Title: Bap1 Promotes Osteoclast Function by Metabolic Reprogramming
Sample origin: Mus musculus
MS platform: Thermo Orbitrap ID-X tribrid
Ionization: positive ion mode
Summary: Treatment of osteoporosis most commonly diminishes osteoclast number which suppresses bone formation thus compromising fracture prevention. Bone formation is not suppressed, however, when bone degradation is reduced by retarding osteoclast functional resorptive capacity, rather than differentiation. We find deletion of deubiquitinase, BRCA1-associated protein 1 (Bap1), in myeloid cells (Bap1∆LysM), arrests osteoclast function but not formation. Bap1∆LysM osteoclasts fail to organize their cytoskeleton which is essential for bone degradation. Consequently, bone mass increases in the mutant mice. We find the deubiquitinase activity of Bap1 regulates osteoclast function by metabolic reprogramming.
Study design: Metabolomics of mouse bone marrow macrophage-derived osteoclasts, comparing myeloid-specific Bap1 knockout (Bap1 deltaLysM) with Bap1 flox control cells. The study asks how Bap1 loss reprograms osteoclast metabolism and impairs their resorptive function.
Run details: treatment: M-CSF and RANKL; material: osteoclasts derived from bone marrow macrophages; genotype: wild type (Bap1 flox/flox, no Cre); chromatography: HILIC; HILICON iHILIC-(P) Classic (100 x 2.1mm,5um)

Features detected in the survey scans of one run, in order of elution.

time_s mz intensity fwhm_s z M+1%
497 710.078 1.8e5 15 - -
497 104.105 1.8e5 6 - -
497 710.221 1.6e5 13 - -
497 710.364 9.1e4 15 - -
497 104.104 8.0e4 7 - -
497 709.648 7.1e4 13 1 30
497 621.444 6.5e4 7 - -
497 827.754 5.9e4 11 3 215
497 173.479 5.8e4 28 - -
497 710.507 4.9e4 21 - -
497 300.701 3.5e4 20 - -
497 432.264 2.8e4 19 2 47
497 104.114 2.5e4 13 - -
497 104.116 2.4e4 9 - -
497 605.808 2.1e4 11 2 55
497 360.202 1.7e4 15 - -
497 402.219 1.0e4 19 - -
497 150.055 8.5e3 51 - -
499 709.791 1.6e5 13 - -
499 132.077 1.5e5 47 - -
499 827.922 8.6e4 13 3 137
499 993.907 2.9e4 9 - -
499 621.695 2.7e4 15 - -
501 467.254 7.6e4 13 2 39
501 173.478 5.8e4 19 - -
501 104.111 4.3e4 13 - -
501 104.101 3.7e4 9 - -
501 104.113 3.4e4 9 - -
501 621.570 3.3e4 11 - -
501 433.727 2.9e4 13 - -
501 390.968 2.8e4 7 - -
501 621.068 2.2e4 11 - -
501 346.216 1.9e4 19 2 51
501 104.117 1.9e4 17 - -
501 188.115 1.7e4 7 - -
501 993.304 1.6e4 11 - -
501 322.216 1.6e4 41 - -
501 148.114 1.2e4 11 - -
501 104.139 9.3e3 19 - -
501 103.790 8.4e3 9 - -
502 256.030 5.6e4 11 - -
502 375.224 4.3e4 7 - -
502 274.041 3.2e4 7 - -
502 621.194 2.1e4 17 - -
502 444.032 2.0e4 11 - -
502 161.128 1.9e4 24 - -
502 712.076 1.5e4 13 - -
502 297.684 1.5e4 13 - -
502 98.984 1.2e4 17 - -
504 392.551 1.6e5 15 3 60
504 365.049 2.2e4 9 - -
504 295.666 1.5e4 13 - -
504 293.705 1.2e4 30 - -
504 442.757 1.0e4 7 - -
504 104.097 9.7e3 26 - -
504 831.088 9.1e3 9 - -
504 373.708 8.3e3 11 - -
506 438.246 5.4e4 17 3 73
506 226.155 3.5e4 13 - -
506 575.133 1.8e4 8 - -
506 306.701 1.7e4 26 - -
506 194.117 8.5e3 15 - -
506 85.076 8.3e3 9 - -
508 318.300 1.8e4 43 - -
508 427.212 1.1e4 8 - -
508 300.713 1.1e4 17 - -
508 87.092 9.5e3 41 - -
510 367.693 4.2e4 11 2 29
510 273.179 1.2e4 13 - -
514 378.248 1.4e4 21 - -
514 704.863 1.1e4 41 - -
516 104.110 7.8e4 11 - -
516 394.742 5.0e4 21 2 44
516 265.696 1.2e4 28 - -
516 432.238 1.2e4 38 - -
516 152.107 1.0e4 38 - -
517 173.479 3.8e4 7 - -
517 205.155 2.6e4 11 - -
517 480.765 2.2e4 9 2 41
517 334.714 2.2e4 17 - -
517 171.149 2.1e4 13 - -
517 144.102 2.1e4 15 - -
517 428.772 1.2e4 17 - -
517 376.214 1.1e4 23 - -
517 136.076 1.0e4 81 - -
519 326.716 3.9e4 26 2 32
519 531.300 2.3e4 19 2 48
519 433.574 1.7e4 15 3 54
519 286.187 1.6e4 13 - -
519 329.224 1.5e4 21 - -
519 588.305 1.4e4 17 - -
519 151.097 1.3e4 9 - -
519 473.265 1.3e4 26 - -
519 252.150 1.3e4 19 - -
519 479.278 1.2e4 13 - -
519 379.730 1.2e4 28 - -
521 98.071 1.8e5 17 - -
521 373.544 1.8e5 13 3 55
521 265.195 3.4e4 26 - -
521 116.107 1.8e4 60 - -
